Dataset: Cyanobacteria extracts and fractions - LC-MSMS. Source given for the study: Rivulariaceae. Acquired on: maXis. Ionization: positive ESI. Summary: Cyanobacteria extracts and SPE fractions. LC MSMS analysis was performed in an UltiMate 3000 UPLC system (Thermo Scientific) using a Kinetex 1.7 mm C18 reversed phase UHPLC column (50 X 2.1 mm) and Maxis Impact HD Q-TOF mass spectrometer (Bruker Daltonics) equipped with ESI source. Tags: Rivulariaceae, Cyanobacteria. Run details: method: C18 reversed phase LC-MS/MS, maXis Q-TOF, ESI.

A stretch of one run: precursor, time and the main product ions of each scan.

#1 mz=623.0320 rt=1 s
331.9442 106
393.9630 209
413.9701 143
415.9667 125
455.9817 175
475.9892 200
477.9858 349
540.0046 913
558.0151 298
623.0319 999

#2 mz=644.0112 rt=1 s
327.2220 99
602.0225 317
603.0309 53
622.0259 62
644.0103 999

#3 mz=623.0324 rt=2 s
393.9636 175
413.9710 122
415.9666 108
455.9829 158
475.9892 194
477.9844 319
540.0042 839
541.0047 102
558.0157 253
623.0317 999

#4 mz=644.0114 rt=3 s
562.0082 48
582.0179 48
602.0129 180
622.0163 63
644.0111 999

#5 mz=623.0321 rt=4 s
331.9442 101
393.9640 181
413.9703 102
415.9660 107
455.9841 160
475.9893 169
477.9846 286
540.0035 763
558.0145 261
623.0321 999

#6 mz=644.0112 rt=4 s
294.9554 58
302.8910 55
384.8652 49
510.7295 48
582.0361 67
602.0200 408
603.0199 70
622.0284 123
644.0123 999

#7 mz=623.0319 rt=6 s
331.9429 97
393.9629 178
413.9693 113
415.9656 104
455.9833 139
475.9893 176
477.9857 304
540.0038 815
558.0143 251
623.0312 999

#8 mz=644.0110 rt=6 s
325.2010 69
331.2160 49
525.2635 56
602.0189 302
603.0089 63
622.0366 118
637.9827 65
644.0128 999

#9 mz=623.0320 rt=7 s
331.9448 103
393.9637 209
413.9696 116
415.9651 122
455.9825 176
475.9911 174
477.9854 347
540.0042 904
558.0147 288
623.0317 999

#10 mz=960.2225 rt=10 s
339.1837 798
340.1864 136
341.2000 201
342.2035 76
357.1962 73
644.0108 999
645.0179 132

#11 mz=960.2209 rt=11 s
339.1840 445
340.1864 105
341.1976 349
342.2055 49
357.1955 84
622.0221 80
644.0104 999
645.0098 116
646.0175 69

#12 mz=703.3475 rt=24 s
150.0678 110
158.0755 55
187.1040 64
215.1009 114
243.0954 186
332.1876 54
420.1854 131
622.0300 47
644.0112 999
645.0074 52

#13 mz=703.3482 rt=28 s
120.0526 49
150.0693 134
215.1042 139
243.0986 259
420.1867 198
421.1824 57
443.2233 70
644.0103 999
645.0132 136
685.3271 63

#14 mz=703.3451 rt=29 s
150.0697 296
151.0711 111
215.1001 230
243.0976 282
350.1967 115
389.1844 106
420.1841 169
421.1888 91
622.0270 130
644.0099 999

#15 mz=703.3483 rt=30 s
150.0691 190
215.1018 205
243.0990 175
420.1876 138
622.0417 79
643.9561 96
644.0136 999
645.0134 83
685.3329 84
686.3509 81

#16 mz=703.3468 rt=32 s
150.0686 279
187.1024 202
215.1027 386
243.0986 259
244.0994 137
308.1226 123
350.1985 155
420.1884 431
644.0099 999
645.0120 174

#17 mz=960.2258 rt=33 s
339.1859 427
340.1859 201
341.2015 270
342.2088 57
343.2143 43
357.2011 110
643.9526 50
644.0098 999
645.0176 127

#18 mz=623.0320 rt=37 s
331.9438 93
393.9643 181
413.9700 114
415.9659 115
455.9828 175
475.9898 167
477.9858 333
540.0042 833
558.0141 260
623.0320 999

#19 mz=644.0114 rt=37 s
325.2081 47
327.2203 50
540.0172 47
582.0441 64
602.0197 403
622.0300 47
644.0114 999

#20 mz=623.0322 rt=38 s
393.9633 164
413.9706 105
415.9662 104
455.9825 155
475.9894 166
477.9853 300
540.0042 759
541.0059 91
558.0157 259
623.0314 999

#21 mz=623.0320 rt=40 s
331.9437 101
393.9633 197
413.9699 110
415.9667 113
455.9829 140
475.9891 172
477.9848 329
540.0035 850
558.0154 248
623.0318 999

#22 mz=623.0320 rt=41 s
393.9630 180
413.9708 113
415.9648 92
455.9830 150
475.9897 155
477.9849 294
540.0042 772
541.0082 85
558.0148 256
623.0318 999

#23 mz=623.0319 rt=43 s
393.9638 198
413.9699 110
415.9669 121
455.9830 148
475.9910 173
477.9851 317
540.0035 807
541.0071 102
558.0143 280
623.0315 999

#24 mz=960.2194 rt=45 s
339.1856 565
340.1864 136
341.2003 274
342.2031 132
343.1796 64
357.1945 172
358.2058 52
644.0131 999
645.0145 219

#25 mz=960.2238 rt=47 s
339.1824 624
340.1852 98
341.1970 351
357.1986 58
358.2011 51
644.0125 999
645.0140 113

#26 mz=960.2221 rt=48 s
339.1828 691
340.1886 145
341.2000 368
343.2148 81
357.1990 95
358.1993 95
622.0225 69
644.0114 999
645.0154 86

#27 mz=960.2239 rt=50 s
339.1818 677
340.1796 98
341.1994 248
342.2001 113
357.1956 104
622.0338 71
644.0111 999
645.0107 124
646.0106 42

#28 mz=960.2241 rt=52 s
339.1838 491
340.1860 131
341.1961 276
357.1924 133
644.0121 999
645.0090 122

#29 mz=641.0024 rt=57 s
310.1317 142
325.2096 302
434.8660 206
518.0016 179
582.0200 163
602.0200 999
603.0263 284
622.0391 384
640.9961 144

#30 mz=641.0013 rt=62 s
323.1964 264
355.1733 152
455.9837 168
602.0283 999
640.9963 163

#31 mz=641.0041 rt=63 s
325.2057 125
327.2139 133
366.8768 110
553.3270 104
556.7576 115
602.0219 999
622.0393 226

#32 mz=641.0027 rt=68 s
339.1884 117
339.9271 125
432.8747 110
438.7818 115
602.0204 999
603.0320 193
622.0297 303
641.0084 118

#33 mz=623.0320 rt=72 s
331.9427 95
393.9635 178
413.9701 118
415.9656 113
455.9823 168
475.9897 201
477.9854 331
540.0043 812
558.0160 289
623.0316 999

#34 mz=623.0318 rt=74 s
393.9629 193
413.9706 118
415.9667 114
455.9832 152
475.9892 180
477.9848 295
540.0034 846
541.0055 104
558.0147 280
623.0310 999

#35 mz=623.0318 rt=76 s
331.9432 107
393.9633 184
413.9708 123
415.9653 118
455.9833 171
475.9889 181
477.9850 302
540.0034 795
558.0159 267
623.0317 999

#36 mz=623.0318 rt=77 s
331.9442 94
393.9637 195
413.9712 109
415.9659 128
455.9828 153
475.9902 191
477.9854 319
540.0037 850
558.0151 264
623.0316 999

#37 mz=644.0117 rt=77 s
195.1100 34
327.2020 33
562.0055 40
582.0043 36
602.0172 330
603.0265 56
622.0335 59
644.0082 999

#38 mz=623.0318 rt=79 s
331.9442 91
393.9632 178
413.9705 124
415.9664 120
455.9834 164
475.9899 172
477.9850 338
540.0043 864
558.0154 268
623.0322 999

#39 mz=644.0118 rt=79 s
329.2333 52
517.9800 46
582.0106 65
602.0233 249
622.0257 72
623.0532 51
644.0114 999

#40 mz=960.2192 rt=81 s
339.1823 596
340.1833 68
341.1996 347
342.2052 130
357.1901 117
622.0147 69
644.0114 999
645.0142 151

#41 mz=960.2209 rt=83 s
339.1829 700
340.1867 141
341.1986 427
342.2016 101
343.2152 150
357.1952 82
622.0327 89
644.0096 999
645.0112 187
646.0164 79

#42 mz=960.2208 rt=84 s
339.1849 423
340.1887 107
341.1961 250
357.1918 87
644.0094 999
645.0145 78

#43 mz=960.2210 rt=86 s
339.1835 603
340.1877 124
341.1994 356
342.1978 53
357.1952 73
644.0092 999
645.0154 107

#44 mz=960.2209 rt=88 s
339.1837 488
340.1823 126
341.1973 289
343.2122 54
357.1926 97
644.0139 999
645.0110 158
646.0167 40

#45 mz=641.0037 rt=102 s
327.2186 102
374.1854 105
547.3971 96
576.9097 109
602.0202 999
603.0221 214
622.0318 230
638.1314 127
640.9983 144

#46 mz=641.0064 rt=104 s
325.1464 80
327.2294 123
339.1892 85
491.5011 77
541.0121 98
602.0248 999
622.0331 116
640.9988 93

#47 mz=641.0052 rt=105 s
323.1807 128
582.0093 186
602.0264 999
622.0194 118

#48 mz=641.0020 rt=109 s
325.1995 124
329.1471 137
341.1952 129
574.7771 119
602.0209 999
603.0212 162
622.0162 134

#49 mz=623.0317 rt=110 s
393.9630 196
413.9709 116
415.9657 115
455.9831 162
475.9897 184
477.9849 339
540.0040 877
541.0068 94
558.0151 285
623.0314 999

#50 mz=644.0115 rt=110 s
438.8666 54
478.8512 56
501.3829 55
602.0173 424
603.0303 65
644.0128 999

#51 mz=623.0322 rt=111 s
331.9431 95
393.9635 180
413.9698 107
415.9655 110
455.9832 170
475.9888 183
477.9852 294
540.0039 823
558.0142 250
623.0317 999

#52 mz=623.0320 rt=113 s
331.9442 89
393.9642 176
413.9701 118
415.9663 110
455.9836 142
475.9894 172
477.9850 282
540.0040 808
558.0154 258
623.0320 999

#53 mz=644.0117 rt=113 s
325.2018 68
481.4983 48
562.0059 52
602.0220 236
603.0246 52
622.0283 82
644.0120 999

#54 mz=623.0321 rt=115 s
331.9438 101
393.9642 166
413.9712 116
415.9662 105
455.9837 142
475.9896 183
477.9850 317
540.0040 799
558.0147 277
623.0322 999

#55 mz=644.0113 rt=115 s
325.2039 112
438.9305 59
538.0072 62
540.0105 68
602.0245 386
644.0103 999

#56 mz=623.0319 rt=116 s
331.9444 125
393.9628 229
413.9697 130
415.9661 121
455.9828 205
475.9893 206
477.9850 348
540.0041 958
558.0164 296
623.0317 999

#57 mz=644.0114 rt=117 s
442.8353 54
455.9937 60
500.8681 53
538.0070 51
541.9007 58
562.0082 61
602.0223 264
622.0259 121
644.0139 999

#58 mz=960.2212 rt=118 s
339.1834 572
340.1862 132
341.2003 227
342.1982 49
343.2147 44
357.1937 47
622.0217 61
644.0102 999
645.0107 145

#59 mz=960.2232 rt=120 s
158.9437 46
339.1819 584
340.1842 173
341.2005 285
342.2029 63
343.2020 44
357.1946 115
358.2008 55
644.0123 999
645.0144 99

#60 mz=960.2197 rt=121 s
158.9454 47
339.1832 682
340.1906 47
341.1986 446
342.2014 76
357.1966 89
622.0330 55
644.0114 999
644.9686 62
645.0113 195

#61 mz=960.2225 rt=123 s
339.1842 495
340.1889 136
341.2001 302
343.2097 52
357.1967 173
622.0265 64
644.0103 999
645.0253 125

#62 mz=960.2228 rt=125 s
339.1836 690
340.1898 172
341.1971 355
342.2022 91
343.2175 86
357.1964 96
644.0117 999
645.0115 146

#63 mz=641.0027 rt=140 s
325.1559 127
506.8430 142
602.0233 999
622.0361 340

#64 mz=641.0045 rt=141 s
206.9100 185
288.9098 154
327.2247 190
341.2097 232
420.8264 165
477.9883 161
539.9848 183
602.0254 999
607.3940 149
622.0258 185

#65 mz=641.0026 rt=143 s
288.9116 99
322.1981 99
325.2072 169
339.1968 161
455.9979 113
602.0243 999
603.0427 187
622.0295 211
641.0035 169

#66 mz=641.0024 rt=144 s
297.9824 111
325.2075 223
327.2225 104
602.0223 999
603.0322 199
640.9972 167

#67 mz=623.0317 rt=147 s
331.9436 94
393.9626 155
413.9702 112
415.9674 109
455.9825 160
475.9893 169
477.9852 302
540.0034 760
558.0152 270
623.0320 999

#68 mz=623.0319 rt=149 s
331.9435 99
393.9629 195
413.9716 120
415.9663 118
455.9821 157
475.9895 186
477.9854 309
540.0037 843
558.0152 264
623.0316 999

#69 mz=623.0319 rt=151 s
331.9429 109
393.9630 190
413.9696 123
415.9667 103
455.9825 167
475.9887 165
477.9843 324
540.0032 864
558.0157 259
623.0316 999

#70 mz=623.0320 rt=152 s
331.9440 114
393.9637 191
413.9709 113
415.9656 113
455.9832 154
475.9892 186
477.9855 331
540.0043 864
558.0146 287
623.0325 999

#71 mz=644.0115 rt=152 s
602.0225 272
622.0308 83
644.0125 999

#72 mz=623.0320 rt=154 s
331.9438 120
393.9627 190
413.9702 143
415.9650 123
455.9820 160
475.9888 210
477.9852 326
540.0032 905
558.0137 266
623.0313 999

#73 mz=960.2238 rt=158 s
339.1848 703
340.1860 126
341.1996 256
343.2171 58
357.1939 137
358.2007 60
644.0095 999
645.0161 154

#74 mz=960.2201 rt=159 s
339.1852 510
340.1858 122
341.1986 274
342.2079 64
343.2169 46
357.1941 184
644.0126 999
645.0092 98

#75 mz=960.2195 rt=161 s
339.1841 419
340.1871 58
341.1988 227
342.1987 84
343.2097 46
357.1945 57
644.0096 999
645.0123 77

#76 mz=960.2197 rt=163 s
339.1812 593
340.1874 143
341.1968 187
342.2061 51
343.2151 68
355.0686 48
357.1943 202
622.0239 48
644.0087 999
645.0121 135

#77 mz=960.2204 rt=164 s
339.1825 614
340.1871 105
341.1981 426
342.2032 65
357.1978 85
358.1982 49
644.0126 999
645.0242 158

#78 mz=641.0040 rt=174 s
323.1830 188
339.1840 331
602.0236 999
602.1588 201
622.0425 423
641.0045 227

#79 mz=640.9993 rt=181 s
297.7464 188
325.2054 257
345.9161 183
500.9854 180
515.8467 202
602.0221 999
622.0338 322
638.1543 183

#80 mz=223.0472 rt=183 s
84.9311 139
159.9472 93
169.0155 119
170.9946 94
189.0039 123
190.9798 672
194.9731 161
207.0158 559
208.9942 999
209.9952 282

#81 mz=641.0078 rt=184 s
298.8871 220
366.8721 208
458.9201 202
502.8569 208
552.7876 226
584.7582 254
602.0226 999
622.0240 220

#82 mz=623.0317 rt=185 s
393.9634 182
413.9706 108
415.9666 125
455.9830 168
475.9889 168
477.9845 322
540.0038 813
541.0066 101
558.0162 266
623.0319 999

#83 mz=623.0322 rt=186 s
331.9431 113
393.9633 201
413.9704 125
415.9660 128
455.9820 177
475.9885 219
477.9849 327
540.0034 868
558.0151 275
623.0320 999

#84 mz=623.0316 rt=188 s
393.9637 198
413.9704 128
415.9671 106
455.9828 170
475.9896 180
477.9858 340
540.0035 822
541.0076 95
558.0154 254
623.0316 999

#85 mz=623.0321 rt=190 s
331.9433 97
393.9630 173
413.9700 103
415.9666 118
455.9842 150
475.9898 180
477.9853 282
540.0041 815
558.0152 265
623.0315 999

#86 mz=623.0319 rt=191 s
331.9439 90
393.9630 170
413.9712 118
415.9664 118
455.9822 167
475.9900 204
477.9852 322
540.0043 835
558.0159 289
623.0321 999

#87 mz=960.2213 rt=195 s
339.1823 674
339.2811 48
340.1904 66
341.1979 174
342.2031 110
343.2164 82
357.1954 64
644.0107 999
645.0137 126

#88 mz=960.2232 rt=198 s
158.9432 102
339.1857 721
340.1877 181
341.1979 281
357.1959 271
622.0219 103
644.0118 999
645.0125 242
766.2452 55

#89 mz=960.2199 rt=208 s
337.1673 44
339.1839 242
341.2007 210
342.2038 53
357.1963 49
622.0193 40
644.0094 999
645.0129 107
646.0176 55

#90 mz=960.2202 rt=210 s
339.1817 638
340.1841 113
341.1975 253
342.1999 73
357.2020 90
358.1965 51
622.8405 72
644.0126 999
645.0168 123
690.7659 53

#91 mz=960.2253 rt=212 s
158.9402 47
339.1836 744
340.1842 113
341.2011 237
357.1915 146
358.1997 69
432.2141 50
622.0256 54
644.0102 999
645.0021 119

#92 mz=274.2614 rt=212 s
84.9292 47
88.0456 121
99.9602 89
106.0593 105
132.9017 32
158.9079 60
176.9191 31
212.2177 42
256.2493 247
274.2607 999

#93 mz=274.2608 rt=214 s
88.0469 89
102.0644 82
106.0603 64
204.9160 35
206.9641 29
212.2200 39
230.2333 72
256.2483 239
257.2531 38
274.2609 999

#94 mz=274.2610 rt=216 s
70.0322 26
88.0479 99
99.9596 79
102.0644 44
106.0592 50
158.9048 44
230.2360 23
256.2492 210
257.2535 23
274.2611 999

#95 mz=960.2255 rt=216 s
158.9432 106
288.9072 55
339.1837 539
340.1872 150
341.1962 282
343.2126 63
501.5512 50
612.8428 52
644.0113 999
645.0129 156

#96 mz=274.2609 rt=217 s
88.0467 54
99.9609 37
102.0628 63
106.0592 107
140.8938 37
158.9069 75
170.9380 34
176.9207 42
256.2502 189
274.2613 999

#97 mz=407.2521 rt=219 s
105.0446 310
131.0615 276
145.0786 409
151.0551 326
157.0783 409
159.0962 265
165.0718 246
171.0961 377
181.0836 328
407.2529 999

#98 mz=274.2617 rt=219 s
88.0468 110
99.9594 45
102.0637 40
106.0601 42
158.9055 51
176.9212 41
206.9608 40
212.9306 63
256.2498 221
274.2606 999

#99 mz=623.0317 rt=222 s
393.9636 202
413.9700 125
415.9662 138
455.9826 171
475.9899 175
477.9853 351
540.0042 882
541.0055 103
558.0160 280
623.0325 999

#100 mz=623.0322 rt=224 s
331.9437 102
393.9633 194
413.9701 112
415.9653 126
455.9831 167
475.9886 213
477.9855 353
540.0037 842
558.0153 282
623.0310 999
